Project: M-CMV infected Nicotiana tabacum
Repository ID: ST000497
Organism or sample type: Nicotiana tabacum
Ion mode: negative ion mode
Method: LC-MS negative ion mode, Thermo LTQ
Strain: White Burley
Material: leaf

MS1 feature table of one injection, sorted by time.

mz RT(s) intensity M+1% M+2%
607.6 351 2.2e3 - -
975.1 351 2.1e3 - -
828.9 351 2.0e3 - -
496.5 351 2.0e3 - -
696.6 351 2.0e3 - -
935.0 351 1.9e3 - -
798.8 351 1.7e3 - -
940.5 351 1.5e3 - -
970.9 351 1.4e3 - -
945.0 351 1.3e3 - -
990.5 351 9.5e2 - -
394.5 352 5.2e3 - -
429.8 352 4.2e3 - -
730.8 352 4.1e3 - -
613.2 352 3.9e3 53 -
976.9 352 3.2e3 93 -
428.8 352 3.2e3 - -
693.1 352 2.6e3 - -
298.5 352 2.2e3 - -
920.8 352 2.2e3 - -
882.6 352 2.0e3 - -
244.2 352 1.9e3 - -
379.6 352 1.7e3 - -
948.9 352 1.7e3 - -
509.0 352 1.6e3 - -
980.8 352 1.5e3 - -
966.3 352 1.3e3 - -
421.9 352 1.3e3 - -
866.0 352 9.8e2 - -
545.6 352 4.4e3 49 -
395.9 352 4.2e3 - -
822.1 352 2.6e3 - -
723.6 352 2.5e3 - -
666.2 352 2.4e3 - -
701.1 352 2.4e3 - -
742.7 352 2.3e3 - -
111.0 352 2.0e3 - -
474.7 352 2.0e3 - -
981.4 352 1.9e3 - -
342.6 352 1.3e3 - -
490.7 352 1.0e3 - -
705.3 352 4.6e3 - -
687.9 352 3.0e3 - -
830.2 352 2.4e3 - -
811.2 352 2.2e3 - -
617.8 352 1.9e3 - -
303.5 352 1.9e3 - -
215.2 352 1.9e3 - -
925.2 352 1.6e3 - -
291.4 352 1.6e3 - -
780.2 352 1.0e3 - -
775.5 353 4.3e3 - -
388.9 353 3.4e3 - -
665.6 353 3.2e3 - -
933.1 353 2.6e3 - -
707.6 353 2.4e3 - -
727.9 353 2.3e3 - -
810.8 353 2.2e3 - -
523.5 353 1.8e3 - -
741.7 353 1.2e3 - -
655.8 353 4.8e3 - -
910.3 353 4.3e3 - -
818.9 353 3.8e3 - -
609.1 353 3.2e3 - -
709.0 353 3.1e3 - -
692.0 353 3.0e3 - -
694.3 353 2.8e3 - -
513.3 353 2.5e3 - -
381.4 353 2.1e3 - -
657.7 353 2.0e3 - -
201.2 353 2.0e3 - -
854.2 353 1.8e3 - -
387.0 353 1.7e3 - -
905.8 353 1.1e3 - -
316.3 353 9.8e2 - -
929.5 354 3.9e3 - -
679.7 354 3.4e3 - -
679.2 354 3.2e3 - -
631.0 354 2.9e3 - -
443.4 354 2.5e3 - -
868.2 354 2.3e3 - -
894.0 354 2.1e3 - -
698.1 354 1.3e3 - -
250.4 354 9.7e2 - -
674.6 354 3.0e3 - -
465.1 354 2.8e3 - -
931.1 354 2.4e3 - -
370.7 354 2.1e3 - -
708.5 354 2.0e3 - -
271.3 354 2.0e3 - -
609.6 354 1.9e3 - -
683.6 354 1.8e3 - -
211.2 354 1.3e3 - -
764.8 354 8.5e2 - -
563.7 354 3.6e3 - -
670.7 354 2.8e3 - -
587.7 354 2.6e3 - -
352.6 354 2.3e3 - -
817.8 354 1.9e3 - -
812.8 354 1.8e3 - -
612.5 354 1.6e3 - -
453.4 354 1.1e3 - -
207.1 354 1.0e3 - -
197.1 354 9.9e2 - -
653.9 355 5.6e3 - -
505.6 355 5.4e3 - -
680.7 355 4.6e3 - -
858.6 355 4.4e3 - -
678.3 355 3.6e3 - -
651.6 355 3.4e3 - -
787.8 355 3.3e3 - -
537.4 355 2.5e3 39 -
630.4 355 2.4e3 - -
652.6 355 2.4e3 - -
132.1 355 1.8e3 - -
429.1 355 1.7e3 - -
823.4 355 1.6e3 - -
118.1 355 1.5e3 - -
98.1 355 1.3e3 - -
307.4 355 1.3e3 - -
964.0 355 1.2e3 - -
771.7 355 1.1e3 - -
522.8 355 1.0e3 - -
425.5 355 3.8e3 36 -
692.6 355 3.7e3 - -
685.8 355 2.2e3 - -
954.9 355 2.1e3 - -
553.6 355 1.8e3 - -
391.3 355 1.5e3 - -
567.7 355 1.1e3 - -
230.2 355 8.9e2 - -
506.4 356 5.1e3 - -
909.4 356 3.5e3 - -
911.2 356 2.3e3 - -
804.8 356 1.4e3 - -
696.9 356 1.3e3 - -
801.9 356 1.2e3 - -
930.0 356 3.0e3 - -
820.5 356 3.0e3 - -
955.8 356 2.3e3 - -
837.6 356 1.2e3 - -
580.7 356 1.1e3 - -
231.1 356 9.2e2 - -
528.7 357 4.8e3 - -
627.9 357 1.7e3 - -
107.9 357 1.1e3 - -
779.5 357 9.5e2 - -
494.4 357 5.6e3 - -
681.6 357 4.2e3 65 -
883.5 357 4.1e3 - -
495.5 357 3.3e3 - -
777.7 357 1.9e3 - -
952.9 357 1.8e3 - -
942.0 357 1.7e3 87 -
491.1 357 1.4e3 - -
291.4 357 1.3e3 - -
820.5 357 3.4e3 - -
474.5 357 2.3e3 - -
805.4 357 2.1e3 - -
929.1 357 2.0e3 - -
395.3 357 2.0e3 - -
628.8 357 1.5e3 - -
212.3 357 1.2e3 - -
338.4 357 1.0e3 - -
397.3 358 4.4e3 - -
822.4 358 4.0e3 - -
160.3 358 3.1e3 - -
111.0 358 2.5e3 - -
501.3 358 2.2e3 - -
856.5 358 2.2e3 - -
465.5 358 2.2e3 - -
970.8 358 2.0e3 - -
675.8 358 1.9e3 - -
169.1 358 1.8e3 - -
625.4 358 1.7e3 - -
705.9 358 1.4e3 - -
722.9 358 1.3e3 - -
698.7 358 1.2e3 - -
409.6 358 2.5e3 - -
335.5 358 2.2e3 - -
643.9 358 2.1e3 - -
508.7 358 2.0e3 - -
829.6 358 1.4e3 - -
334.5 359 5.6e3 - -
808.2 359 3.8e3 - -
787.4 359 3.4e3 - -
392.3 359 2.6e3 - -
821.6 359 2.5e3 - -
956.4 359 2.3e3 - -
913.6 359 2.2e3 - -
685.3 359 2.0e3 - -
836.8 359 2.0e3 - -
892.2 359 2.0e3 - -
428.6 359 1.9e3 - -
270.4 359 1.8e3 - -
200.2 359 1.7e3 - -
566.7 359 1.3e3 - -
880.0 359 1.2e3 - -
655.5 359 4.4e3 - -
687.2 359 3.9e3 - -
313.3 359 2.3e3 - -
945.8 359 1.8e3 - -
415.2 359 1.8e3 - -
912.0 359 1.4e3 - -
903.6 359 1.3e3 - -
802.9 359 1.2e3 - -
819.0 360 3.3e3 - -
674.8 360 3.0e3 - -
339.5 360 2.9e3 - -
628.2 360 2.3e3 - -
553.3 360 1.8e3 - -
251.1 360 1.7e3 - -
807.0 360 1.6e3 - -
536.6 360 1.3e3 - -
794.7 360 1.2e3 - -
358.3 360 5.6e3 - -
353.1 360 4.9e3 - -
398.0 360 3.7e3 - -
652.7 360 3.4e3 - -
706.2 360 2.0e3 - -
438.6 360 1.6e3 - -
534.6 360 1.5e3 - -
906.8 360 1.3e3 - -
753.6 360 1.2e3 - -
452.6 360 1.1e3 - -
579.7 360 9.7e2 - -
901.6 360 8.7e2 - -
464.2 361 3.9e3 - -
653.6 361 3.4e3 - -
148.1 361 2.8e3 - -
315.1 361 2.5e3 - -
930.8 361 2.4e3 - -
630.4 361 2.2e3 - -
606.9 361 1.9e3 - -
529.7 361 1.9e3 - -
590.8 361 1.8e3 - -
323.3 361 1.6e3 - -
303.4 361 1.6e3 - -
626.0 361 1.4e3 - -
780.6 361 1.2e3 - -
388.9 361 3.1e3 - -
890.4 361 2.2e3 - -
894.1 361 1.9e3 - -
705.5 361 1.7e3 - -
684.0 361 1.4e3 - -
98.0 361 1.3e3 - -
904.1 361 1.3e3 - -
809.9 361 1.2e3 - -
451.5 361 1.0e3 - -
88.1 361 2.6e3 - -
684.9 361 1.5e3 - -
326.6 361 1.4e3 - -
908.6 361 1.3e3 - -
564.7 361 1.1e3 - -
391.2 361 1.1e3 - -
689.1 362 4.9e3 - -
282.5 362 4.6e3 - -
353.7 362 4.0e3 - -
751.5 362 3.0e3 - -
425.6 362 2.7e3 - -
371.8 362 2.5e3 - -
438.5 362 2.4e3 - -
928.9 362 1.6e3 - -
694.7 362 2.2e3 - -
625.1 362 2.1e3 - -
658.6 362 1.9e3 - -
426.7 362 1.6e3 - -
395.3 362 1.3e3 - -
249.3 362 1.3e3 - -
503.4 362 1.2e3 - -
501.6 363 3.6e3 - -
915.7 363 2.6e3 60 -
844.4 363 2.2e3 - -
944.1 363 1.7e3 - -
542.7 363 1.1e3 - -
967.6 363 8.4e2 - -
567.7 363 3.1e3 - -
250.3 363 1.4e3 - -
712.7 363 1.2e3 - -
597.5 364 2.5e3 45 -
952.3 364 1.8e3 - -
462.6 364 1.7e3 - -
170.2 364 1.4e3 - -
251.2 364 1.4e3 - -
546.7 364 1.3e3 - -
439.6 364 1.1e3 - -
539.5 364 7.6e2 - -
464.6 364 4.9e3 - -
599.5 364 4.7e3 43 -
595.6 364 4.3e3 - -
437.5 364 3.5e3 - -
521.6 364 3.3e3 38 -
144.2 364 3.2e3 - -
793.8 364 3.1e3 - -
726.7 364 2.9e3 - -
822.5 364 2.6e3 63 -
943.3 364 2.0e3 - -
267.3 364 2.0e3 - -
685.8 364 2.0e3 - -
409.3 364 1.8e3 - -
629.8 364 1.6e3 - -
957.0 364 1.5e3 - -
298.4 364 1.4e3 - -
897.3 364 1.4e3 - -
577.5 364 1.2e3 - -
502.8 364 1.1e3 - -
736.6 365 4.1e3 44 -
384.7 365 3.1e3 - -
493.4 365 3.0e3 - -
691.5 365 2.5e3 - -
721.6 365 2.1e3 58 -
778.1 365 2.1e3 65 -
376.4 365 1.7e3 - -
432.6 365 1.5e3 - -
953.6 365 1.2e3 - -
895.7 365 1.1e3 - -
731.7 365 5.5e3 - -
640.6 365 3.3e3 - -
175.1 365 2.6e3 - -
630.9 365 2.6e3 - -
568.6 365 2.5e3 - -
393.4 365 1.6e3 - -
735.7 365 1.4e3 - -
156.2 365 1.3e3 - -
933.3 365 1.2e3 - -
496.5 365 1.1e3 - -
951.7 365 2.7e3 - -
909.9 365 2.7e3 - -
98.1 365 1.6e3 - -
817.0 365 1.6e3 - -
653.9 366 3.5e3 - -
352.5 366 3.2e3 - -
679.8 366 2.7e3 - -
686.4 366 2.2e3 - -
168.2 366 2.2e3 - -
804.7 366 1.9e3 - -
715.6 366 1.4e3 - -
428.4 366 1.3e3 - -
867.7 366 1.2e3 - -
451.7 366 1.1e3 - -
503.7 366 1.1e3 - -
734.9 366 7.2e2 - -
407.8 366 3.5e3 - -
381.6 366 3.3e3 - -
681.8 366 2.8e3 - -
690.9 366 2.7e3 - -
609.9 366 2.3e3 - -
643.9 366 2.1e3 - -
752.6 366 1.6e3 - -
494.7 366 1.4e3 - -
801.7 366 1.4e3 - -
553.5 366 1.3e3 - -
783.0 366 1.3e3 - -
142.3 366 1.1e3 - -
365.6 366 7.8e2 - -
929.3 367 3.8e3 - -
563.7 367 3.5e3 - -
678.8 367 3.4e3 - -
693.6 367 2.7e3 - -
350.8 367 2.6e3 - -
479.6 367 2.5e3 - -
695.6 367 2.5e3 - -
707.0 367 2.2e3 69 -
821.2 367 2.2e3 - -
382.9 367 2.2e3 - -
627.7 367 2.1e3 - -
623.8 367 1.9e3 - -
903.7 367 1.6e3 - -
912.3 367 1.5e3 - -
819.5 367 4.1e3 - -
656.4 367 3.9e3 - -
594.8 367 3.8e3 - -
389.1 367 3.7e3 - -
395.6 367 3.6e3 - -
688.9 367 3.5e3 - -
776.6 367 3.5e3 - -
836.4 367 3.5e3 - -
624.9 367 2.8e3 - -
729.8 367 2.7e3 - -
277.4 367 2.5e3 - -
692.1 367 2.4e3 - -
705.8 367 2.2e3 - -
387.0 367 2.2e3 - -
857.4 367 2.0e3 - -
270.4 367 1.7e3 - -
341.5 367 1.6e3 - -
697.8 367 1.5e3 - -
420.6 368 4.6e3 - -
687.8 368 3.9e3 - -
675.2 368 3.4e3 - -
367.5 368 3.3e3 - -
424.6 368 2.5e3 - -
686.9 368 2.4e3 - -
415.4 368 2.2e3 - -
944.8 368 2.2e3 - -
368.6 368 1.9e3 - -
931.9 368 1.8e3 - -
211.2 368 1.7e3 - -
393.9 368 1.6e3 - -
197.2 368 1.5e3 - -
